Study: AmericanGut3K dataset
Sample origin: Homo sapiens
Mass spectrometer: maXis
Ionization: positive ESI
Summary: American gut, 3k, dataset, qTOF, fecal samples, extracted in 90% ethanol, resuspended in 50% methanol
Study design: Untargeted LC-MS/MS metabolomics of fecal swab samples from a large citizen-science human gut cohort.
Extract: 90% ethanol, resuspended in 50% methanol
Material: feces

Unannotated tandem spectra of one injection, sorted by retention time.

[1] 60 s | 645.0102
204.0805:29
254.9175:31
329.0616:34
434.7156:46
501.8583:34
544.2742:37
558.8193:52
558.9150:46
564.9907:43
585.7601:52
599.0983:29
611.2269:31
633.6314:38
645.0134:100

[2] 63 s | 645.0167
98.1163:42
275.1152:31
329.3210:26
336.9125:30
361.9012:38
415.8444:46
442.6820:25
444.9046:34
457.8958:29
465.8098:45
467.9637:41
495.8142:26
519.0070:22
538.1190:24
562.7968:24
611.4466:25
645.0199:100

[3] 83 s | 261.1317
152.9696:7
193.9744:7
202.0502:6
202.9376:5
213.0435:12
224.0545:5
243.8767:5
261.1301:100

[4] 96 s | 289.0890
110.0551:8
113.8763:10
115.9532:6
165.0042:10
171.0128:8
201.0231:7
211.9115:9
227.1937:9
235.0518:10
241.9170:6
260.0351:5
274.8943:7
280.9623:5
289.0907:100

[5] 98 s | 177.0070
91.0563:57
116.9787:64
119.0539:39
125.0030:100
149.0116:82
154.9462:52
157.9614:61
158.0006:55

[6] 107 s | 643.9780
337.2069:35
345.9558:31
347.7231:42
347.9988:67
402.7176:42
408.7690:60
518.0049:60
554.3069:40
559.1444:37
576.7446:58
582.0135:35
594.1842:60
602.0447:100
604.5082:46
605.7155:33
641.0082:46

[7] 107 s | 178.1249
101.0040:4
119.0494:39
128.9506:5
135.9234:6
167.0247:5
178.1212:100

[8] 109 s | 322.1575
163.0804:7
172.1387:6
182.9602:7
230.0230:7
233.1510:5
238.9277:9
282.9471:8
288.8980:5
303.1406:100
304.1496:39
305.1423:8
306.2509:5
308.8081:8
322.1546:20

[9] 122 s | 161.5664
100.9910:26
117.0656:11
119.0004:10
124.9913:11
126.0432:63
134.9816:10
135.0497:19
139.0533:100
148.0575:91
149.0583:14

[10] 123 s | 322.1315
140.0323:4
171.1395:3
189.0817:3
208.0586:4
225.0368:3
230.9896:3
262.1334:4
263.1379:4
273.9849:5
275.1601:3
277.0969:4
303.1488:4
317.1117:4
320.1413:100
320.2768:4
322.1354:10

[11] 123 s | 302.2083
89.0604:47
133.0858:48
161.0643:6
177.1110:17
239.1484:4
283.1750:100
284.1803:30
285.1916:6

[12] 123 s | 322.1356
261.1332:5
262.1328:8
263.1408:12
272.0459:4
277.0921:4
300.7102:6
303.2666:3
320.1399:100
320.2399:4
322.1370:7

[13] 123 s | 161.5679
101.0001:31
104.0322:29
119.0010:56
122.0509:42
124.0383:35
124.9883:19
126.0423:66
135.0478:39
138.0300:32
139.0537:58
145.0233:20
148.0605:100

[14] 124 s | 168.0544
84.9583:24
113.0364:10
126.0461:10
134.0314:9
135.0528:18
139.0523:33
143.9939:18
148.0591:7
160.9903:4
164.0302:9
168.0539:100

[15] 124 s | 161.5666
104.0291:14
113.0404:28
126.9621:16
132.9703:14
137.9838:22
139.0516:57
148.0576:100
149.0567:14

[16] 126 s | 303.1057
131.0007:6
189.0022:7
199.1717:8
203.0053:5
208.8691:8
210.8882:7
221.0156:8
232.0295:8
248.9382:9
256.8730:10
257.0705:5
259.0877:7
274.9087:8
276.8928:6
281.0062:7
281.9141:15
284.1745:33
300.0186:10
303.1064:100

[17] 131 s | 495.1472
81.0686:5
90.9764:5
149.0113:6
198.0231:4
205.0290:5
238.9939:4
277.0974:4
294.9745:5
353.1329:4
375.2003:13
376.1912:6
376.9317:3
415.2009:5
416.0179:6
427.0777:4
457.9872:6
458.8084:5
461.2384:3
478.2755:6
492.1223:5
493.1739:4
495.1474:100

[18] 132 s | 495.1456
112.9914:3
117.0686:4
199.1067:5
284.0057:4
293.1028:3
302.0229:5
327.1369:4
339.2217:4
344.9787:4
348.0976:3
353.1039:4
373.2000:4
375.1978:5
383.0878:4
409.8169:4
417.7847:3
433.9542:3
455.5148:3
460.9440:5
468.8349:5
493.1789:5
495.1484:100

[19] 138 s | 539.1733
176.9293:3
207.0911:4
266.9202:3
283.1765:4
289.9483:3
301.0639:4
360.4105:3
383.0246:3
393.8057:4
398.0049:3
398.0665:3
403.1002:4
409.8835:4
413.9002:3
414.0935:4
419.2288:7
420.2352:3
459.2320:4
461.3231:4
506.9667:4
537.1676:3
539.1760:100

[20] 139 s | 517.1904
184.9506:6
207.9404:14
260.0992:7
278.8918:8
297.1214:7
304.8222:8
315.0636:7
355.2020:7
366.1300:8
372.9837:6
378.8940:7
378.9265:10
379.8368:7
379.8884:16
418.7739:7
422.9426:7
433.5270:5
437.2337:100
438.2422:29
440.8816:6
476.9001:8

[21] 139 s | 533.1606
203.0861:5
252.0847:6
260.9277:5
277.0985:4
300.8979:5
321.0709:7
345.0063:7
410.1919:4
437.2373:100
437.9220:4
438.2405:34
439.2403:15
451.2264:8
453.2036:9
454.1966:4
479.2374:5
479.8600:4
482.3877:6
487.0292:6
492.5422:10
531.2108:24
533.1530:27

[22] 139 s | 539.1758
125.0034:2
199.0861:3
216.1277:4
239.0893:2
255.0637:2
256.8895:3
265.0915:2
299.0458:2
310.1352:2
334.7946:2
337.2120:2
387.9086:2
419.2273:14
429.4354:3
435.8019:2
437.2331:5
439.2459:3
460.2251:2
470.0750:2
489.8587:3
500.7644:2
539.1760:100

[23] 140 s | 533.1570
185.9773:6
233.0707:10
251.0855:10
276.1609:5
286.0882:7
304.9024:4
327.0580:5
327.8734:7
335.4163:5
367.2394:4
379.0342:8
384.8463:5
437.2343:100
438.2396:35
440.8140:6
451.2339:14
453.2007:20
472.7835:4
475.1003:5
482.8629:8
509.7757:4
533.1599:83

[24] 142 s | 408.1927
89.0598:3
140.0678:3
160.0143:4
188.0265:4
188.9886:3
190.0303:3
199.0365:2
225.0612:6
229.0126:3
243.1156:3
287.1504:3
321.1325:5
332.3568:2
339.2167:4
360.9626:2
361.2506:3
362.9427:3
363.1617:6
375.3960:4
383.9854:2
406.2036:2
408.1909:100

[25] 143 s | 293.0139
81.0723:8
123.0819:6
123.1143:7
145.0513:8
155.9680:6
178.9661:6
193.1377:12
217.9684:7
291.1245:6
293.0154:100

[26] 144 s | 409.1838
349.1830:10
407.1887:100
409.1844:25

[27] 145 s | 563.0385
80.9494:7
108.0458:6
156.0123:26
233.0729:5
239.0758:6
239.0951:9
241.0847:6
271.0301:19
293.0132:100
294.0216:15
295.0061:7
335.7666:7
354.8976:7
364.0153:6
409.3001:7
418.8899:7
472.0986:7
481.1609:10
481.2581:92
501.0718:5
536.8477:6
557.8829:7

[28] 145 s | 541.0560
108.0426:4
116.0253:4
133.9702:3
134.0893:4
156.0131:47
157.0148:3
158.0093:7
160.0052:3
271.0327:100
272.0362:12
315.0570:4
332.8999:3
363.0149:3
416.9322:4
419.0403:3
452.8639:4
456.9299:5
459.2810:13
494.0848:5
498.9590:4
507.1054:4
528.2939:4

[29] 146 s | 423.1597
81.0303:4
145.0148:4
163.0279:4
189.0458:5
195.0491:4
204.0067:4
219.0506:4
221.0760:7
225.0695:4
251.1723:5
252.8680:5
303.7287:4
305.9980:4
331.2342:7
333.9502:6
363.1621:5
380.9604:5
419.1354:4
421.0065:4
421.0906:6
421.1689:72
423.1598:100

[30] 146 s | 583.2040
144.9584:4
199.0901:4
237.0814:4
247.1004:3
267.0984:3
269.0392:3
274.1204:5
315.0115:3
329.1260:3
335.8970:4
341.1072:3
437.8412:4
441.0151:4
463.2547:7
464.2609:4
481.2645:7
483.2716:5
486.3069:5
488.7939:4
557.1316:3
581.1873:3
583.2021:100

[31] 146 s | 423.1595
305.1548:5
363.1615:11
364.1752:9
392.3062:3
398.1288:4
403.0176:3
421.1665:100
423.1583:28

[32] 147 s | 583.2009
169.0287:3
234.9077:3
243.1375:4
284.1145:3
304.1966:3
312.2461:4
315.0583:3
327.1385:3
375.1974:3
435.2125:3
456.5422:4
463.2554:22
464.2489:7
468.4176:4
472.9859:3
481.2660:7
482.2906:4
512.5148:3
532.9785:3
561.3449:4
563.0432:2
583.2045:100

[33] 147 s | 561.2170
196.9865:9
205.0545:10
280.8683:9
299.2917:11
308.0594:9
311.1774:9
324.9625:7
325.9829:7
391.0475:14
404.1454:8
414.9858:8
426.0121:8
426.2704:7
443.1069:17
457.1713:7
478.3338:7
481.1292:7
481.2612:100
482.2668:23
485.1124:9
493.1194:9
535.2148:7

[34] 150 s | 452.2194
215.8816:3
231.0865:4
247.0949:3
255.0332:3
264.8326:4
266.9280:4
271.0229:3
285.8903:4
300.7472:4
319.1320:3
337.2072:4
349.1822:14
366.4313:4
407.1276:4
407.1836:5
407.4868:3
408.1851:7
408.3463:7
409.0632:6
437.9325:4
450.2097:4
452.2201:100

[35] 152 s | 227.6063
105.9373:6
119.0031:4
135.0493:7
139.0540:17
145.0194:15
148.0556:12
161.0651:29
162.0633:4
163.0256:25
163.1368:5
181.0396:16
183.0765:44
184.9487:4
184.9957:5
189.0436:18
196.0812:4
201.9427:4
205.0910:100
206.0962:7
207.0546:30
221.0684:5
225.0602:12

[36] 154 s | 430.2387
87.0430:12
89.0614:58
103.0398:61
107.0715:14
131.0716:29
133.0878:100
134.0912:10
147.0645:16
161.1208:9
163.0940:19
177.1133:26
191.0925:19
235.1164:10
239.1484:7
265.1656:11
283.1682:8
327.2047:9
376.2514:7
383.2261:7
415.2569:82
416.2547:14
430.2433:9

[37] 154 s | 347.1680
127.0197:4
155.0371:3
169.0880:4
204.9732:3
212.8774:4
214.0574:6
214.9875:5
231.0627:4
239.0255:5
246.9826:3
274.0107:3
323.8695:3
345.1554:33
347.1688:100

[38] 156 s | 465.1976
79.0580:56
133.0909:100
135.1150:38
219.1189:44
227.2003:47
289.1648:24
319.0388:26
354.8821:26
373.0017:31
383.2098:25
407.1799:49
407.2120:41
435.0231:37
435.2214:25
440.8459:31
446.8645:34
462.2808:35
463.1286:28

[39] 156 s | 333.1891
117.1083:7
172.0107:9
211.1406:9
217.0905:8
257.1470:9
274.1008:10
292.8897:5
293.0829:5
314.7933:8
326.9389:6
331.1027:14
331.1750:7
333.1913:100

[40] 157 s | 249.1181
89.0588:2
100.9829:1
106.0036:1
119.0381:1
139.0548:1
145.0177:2
160.0583:2
161.0662:6
162.0620:1
163.0285:3
174.0736:2
181.0372:2
183.0841:3
205.0921:8
207.0552:11
218.0982:1
225.0653:2
227.1043:16
228.1061:2
231.0576:1
233.0685:3
249.1181:100

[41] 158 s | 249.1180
89.0575:1
119.0015:1
139.0529:3
145.0175:4
161.0665:5
163.0266:3
174.0746:1
181.0371:4
183.0786:7
184.0833:1
189.0449:3
196.0828:1
204.0876:1
205.0381:1
205.0912:6
207.0541:9
225.0676:2
227.1069:20
229.0979:2
233.0677:5
244.7560:1
249.1181:100

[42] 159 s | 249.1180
89.0581:1
100.9784:2
139.0509:3
145.0166:4
152.0581:4
161.0651:5
163.0292:5
175.0575:2
181.0370:3
183.0787:9
189.0426:3
196.0853:1
205.0901:8
206.0914:1
207.0533:11
211.0409:2
220.2197:2
225.0629:4
227.1043:22
228.1064:2
233.0699:6
249.1179:100

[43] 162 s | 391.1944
80.9499:3
93.0707:3
143.0750:2
143.0955:3
162.9722:2
171.0356:2
177.1121:3
199.9803:3
254.1435:3
265.0432:3
279.0364:2
288.8997:4
297.0291:3
301.1259:2
303.9570:3
324.9586:3
357.9915:3
361.0207:2
372.2340:2
380.0361:3
389.1795:28
391.1913:100

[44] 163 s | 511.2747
231.0853:8
233.9824:6
253.9402:5
255.0704:5
277.0928:4
295.9660:7
326.9139:6
393.1635:6
393.2105:9
408.7032:5
409.4072:8
417.7952:5
439.0271:9
451.2197:10
452.1981:8
457.3313:6
472.0355:6
503.7953:5
506.9921:4
509.0974:6
509.2252:100
511.2791:86

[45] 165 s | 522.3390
87.0439:4
89.0599:42
131.0691:3
133.0858:52
177.1123:20
221.1384:7
265.1627:4
353.2183:4
459.2787:4
503.3060:100
504.3105:19
505.3125:5
520.3335:95
522.3370:6

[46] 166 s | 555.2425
137.0573:4
247.8893:4
249.0403:5
264.1072:5
308.9103:4
391.4279:6
424.9316:5
428.0703:5
441.3726:8
454.1178:6
493.5305:5
495.2420:9
496.2391:5
497.2495:4
501.3771:4
505.5091:5
515.4929:7
516.0916:5
534.0438:4
552.3885:8
553.2468:100
555.2364:53

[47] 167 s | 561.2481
87.0473:12
133.0877:7
207.0521:9
243.1198:7
286.8755:7
317.8775:10
346.3854:10
378.7837:9
389.0478:7
397.1378:7
429.0479:10
445.9756:7
460.2172:7
479.5300:8
486.1712:7
500.0006:7
500.2114:7
503.4408:7
517.2789:8
558.2099:7
558.3184:8
561.2480:100

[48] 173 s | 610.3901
87.0452:4
89.0598:30
133.0857:38
177.1133:13
591.3607:50
592.3619:14
593.3661:4
608.3856:100
610.3905:6

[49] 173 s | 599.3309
133.9712:7
191.0261:7
246.9354:6
273.1043:5
279.0022:6
303.1035:12
313.0445:6
336.2048:5
349.0078:5
375.2065:5
433.2062:5
433.4782:6
451.0817:6
481.2565:7
525.0841:8
532.6362:11
539.2668:21
562.9740:5
597.2757:91
597.3607:6
597.3943:7
599.3262:100

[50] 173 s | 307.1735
89.0594:100
90.0618:15
133.0916:17
144.0768:30
147.0241:9
161.0689:12
166.0873:11
177.1139:31
188.1040:14
188.1211:16
192.0776:10
197.1020:12
210.1195:14
220.1103:10
221.1452:17
243.1100:10
260.8829:9
261.1175:14
284.1876:11
292.2601:11
293.9041:14
305.1594:11

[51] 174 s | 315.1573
89.0609:3
133.0872:2
144.0779:4
163.0279:5
181.0381:3
188.1032:2
189.0445:4
205.0910:4
207.0531:8
218.0975:4
233.0696:6
240.1149:4
249.0647:2
249.1184:4
251.0825:6
252.0863:2
271.1269:7
277.0942:7
293.1442:10
303.1086:2
307.1781:3
315.1575:100

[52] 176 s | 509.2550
135.0861:5
199.0936:4
213.9419:5
216.0998:4
246.9877:4
250.0815:5
253.0718:4
287.0106:6
294.1276:6
340.8056:5
359.8235:4
362.1116:5
367.1793:4
385.1860:4
415.0275:8
428.1001:10
456.9757:4
460.9111:4
467.1569:5
481.2495:6
501.2442:7
509.2599:100

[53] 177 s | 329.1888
89.0602:100
90.0653:12
91.0763:4
133.0851:42
144.0771:29
153.0806:4
155.0947:4
166.0698:5
166.0916:40
175.0929:4
177.1125:26
188.1085:11
189.1025:4
195.1258:5
210.0708:5
217.1064:7
221.1398:18
232.1284:11
259.1197:6
276.1515:4
278.9359:4
283.1753:12

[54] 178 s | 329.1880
89.0594:100
102.0647:4
124.0837:4
131.0702:10
133.0869:70
134.0903:7
144.0767:61
155.0994:5
166.0919:55
173.0773:6
175.0996:6
177.1133:37
188.1007:33
199.1342:4
210.1161:11
217.1090:5
221.1436:9
232.1272:11
239.1511:4
283.1792:13
309.1930:6
329.1886:8

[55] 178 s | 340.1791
89.0606:2
131.8801:1
133.0872:2
144.0745:1
166.0868:1
316.1662:1
317.1600:1
329.6835:1
337.6784:1
338.1740:5
338.6776:1
340.1800:100

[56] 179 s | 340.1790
89.0606:2
102.0686:1
144.0754:1
152.0579:1
166.0930:1
171.0639:1
175.0976:1
181.0402:1
184.9829:1
188.1010:1
199.1046:1
207.0548:1
219.1133:1
221.1403:1
264.0209:1
272.1306:1
316.1627:1
323.1290:1
329.6956:2
338.1696:2
338.6757:1
340.1795:100

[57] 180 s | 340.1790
90.0584:3
106.0753:2
134.0942:3
134.9407:3
145.0165:2
149.0254:2
155.0962:4
176.0640:2
198.0860:3
225.0520:2
228.9113:2
237.9368:4
244.9307:3
305.1370:2
338.1725:8
338.2231:2
340.1773:100

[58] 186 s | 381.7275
87.0470:14
89.0593:100
103.0407:17
103.0764:19
133.0858:79
144.0784:21
156.0687:16
166.0945:65
177.1107:21
188.1035:62
195.0928:21
210.1184:33
232.1293:29
251.0797:23
254.1439:21
265.1634:16
277.1123:20
303.1416:15
359.1801:26
359.6803:25
362.7334:15
373.2193:39

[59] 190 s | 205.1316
140.1053:2
145.0651:2
155.9756:2
178.1234:15
179.1232:2
186.9559:2
187.0951:2
195.1078:2
196.1043:2
196.1323:3
205.1325:100

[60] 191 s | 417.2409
80.0517:7
87.0423:12
89.0595:100
90.0630:8
102.0662:9
107.0686:6
124.0825:12
131.0722:9
133.0858:86
134.0927:9
144.0771:31
155.0999:5
166.0899:27
177.1143:55
178.1145:6
188.1033:41
199.1256:11
210.1182:14
221.1417:20
232.1321:15
243.1540:8
265.1635:5

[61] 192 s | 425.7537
89.0606:100
133.0863:64
134.0882:9
144.0777:22
166.0897:31
177.1126:31
188.1028:34
199.1269:11
210.1160:15
219.1234:6
221.1408:26
232.1279:21
251.0789:7
254.1396:9
277.0972:9
298.1713:10
375.1978:9
395.2325:7
406.2517:7
414.7647:7
417.2380:23
417.7450:14

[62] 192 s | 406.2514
80.0542:19
87.0460:10
89.0595:93
90.0633:4
102.0668:14
107.0712:7
124.0804:11
133.0858:100
134.0913:7
155.1004:30
164.1015:8
168.1068:7
177.1136:52
178.1134:8
190.1209:4
199.1277:17
221.1407:20
239.1621:4
283.1732:6
327.1920:4
395.2387:4
406.2570:7

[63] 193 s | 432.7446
89.0587:92
103.0390:100
103.0744:35
108.0711:31
131.0663:33
133.0824:40
144.0811:50
163.0298:44
177.1130:54
181.0635:47
183.0831:33
188.1022:37
199.1314:40
233.0665:44
239.1312:40
261.1382:33
279.1460:35
293.0681:42
331.1917:38
380.1971:37
401.0756:38
410.1976:33
